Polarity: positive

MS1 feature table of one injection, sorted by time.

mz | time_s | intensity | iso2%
647.152 | 267 | 6.7e1 | -
649.134 | 267 | 2.9e1 | -
804.755 | 267 | 2.6e1 | -
518.210 | 267 | 2.3e1 | -
804.433 | 268 | 2.9e1 | -
177.056 | 268 | 1.6e1 | -
611.164 | 269 | 7.6e1 | -
736.740 | 269 | 5.7e1 | -
155.039 | 269 | 1.7e1 | -
141.961 | 269 | 4.0e1 | -
158.003 | 269 | 2.1e1 | -
130.965 | 270 | 4.2e1 | -
127.041 | 270 | 1.5e1 | -
611.153 | 270 | 7.4e1 | -
496.213 | 270 | 6.1e1 | -
130.968 | 270 | 4.4e1 | -
515.238 | 270 | 3.6e1 | -
111.019 | 270 | 2.9e1 | -
536.222 | 271 | 6.7e1 | -
772.218 | 271 | 4.4e1 | -
111.985 | 271 | 1.5e1 | -
802.218 | 271 | 4.5e1 | -
374.227 | 271 | 3.7e1 | -
578.144 | 271 | 1.7e1 | -
158.005 | 272 | 2.4e1 | -
577.156 | 272 | 5.4e1 | -
682.130 | 273 | 4.3e1 | -
113.966 | 273 | 4.6e1 | -
711.173 | 273 | 4.2e1 | -
128.951 | 273 | 3.7e1 | -
480.223 | 274 | 3.1e1 | -
632.331 | 275 | 1.9e1 | -
577.145 | 276 | 6.6e1 | -
789.178 | 277 | 4.0e1 | -
581.152 | 278 | 7.1e1 | -
141.959 | 279 | 3.5e1 | -
111.020 | 279 | 3.0e1 | -
607.165 | 279 | 2.9e1 | -
193.088 | 279 | 6.6e1 | -
233.083 | 279 | 5.8e1 | -
137.060 | 280 | 6.8e1 | -
339.071 | 280 | 3.4e1 | -
789.204 | 281 | 4.8e1 | -
545.199 | 281 | 1.5e1 | -
148.050 | 282 | 3.6e1 | -
667.181 | 282 | 3.4e1 | -
626.181 | 282 | 3.0e1 | -
277.024 | 282 | 1.5e1 | -
313.141 | 282 | 4.5e1 | -
289.987 | 282 | 3.7e1 | -
578.156 | 282 | 3.0e1 | -
857.186 | 282 | 2.1e1 | -
821.231 | 282 | 1.9e1 | -
584.221 | 283 | 2.2e1 | -
754.261 | 284 | 2.6e1 | -
130.968 | 285 | 3.9e1 | -
141.958 | 286 | 3.7e1 | -
344.260 | 286 | 5.0e1 | -
112.014 | 287 | 1.5e1 | -
787.178 | 288 | 3.1e1 | -
365.200 | 288 | 1.6e1 | -
578.150 | 289 | 3.3e1 | -
158.001 | 290 | 2.3e1 | -
207.068 | 290 | 2.7e1 | -
757.169 | 290 | 1.6e1 | -
823.202 | 291 | 6.1e1 | -
801.658 | 291 | 3.5e1 | -
854.130 | 291 | 6.8e1 | -
856.137 | 291 | 3.6e1 | -
679.089 | 291 | 2.3e1 | -
148.050 | 291 | 1.6e1 | -
833.218 | 292 | 3.5e1 | -
812.669 | 292 | 2.4e1 | -
816.188 | 292 | 2.0e1 | -
165.054 | 292 | 3.4e1 | -
1263.330 | 293 | 7.0e1 | -
793.200 | 293 | 5.5e1 | -
1511.391 | 293 | 4.6e1 | -
782.656 | 293 | 2.6e1 | -
177.053 | 293 | 7.5e1 | -
1594.328 | 293 | 4.5e1 | -
777.468 | 293 | 2.0e1 | -
789.194 | 293 | 1.4e1 | -
785.198 | 294 | 4.9e1 | -
413.061 | 294 | 4.2e1 | -
809.164 | 294 | 3.0e1 | -
786.186 | 294 | 2.6e1 | -
1596.341 | 294 | 2.9e1 | -
649.072 | 294 | 2.3e1 | -
777.255 | 294 | 2.2e1 | -
625.171 | 295 | 5.6e1 | -
626.279 | 295 | 4.9e1 | -
624.273 | 295 | 5.2e1 | -
709.104 | 295 | 4.2e1 | -
141.960 | 296 | 4.3e1 | -
463.123 | 296 | 4.1e1 | -
851.251 | 296 | 5.0e1 | -
428.111 | 297 | 1.5e1 | -
225.083 | 297 | 4.3e1 | -
712.240 | 297 | 2.9e1 | -
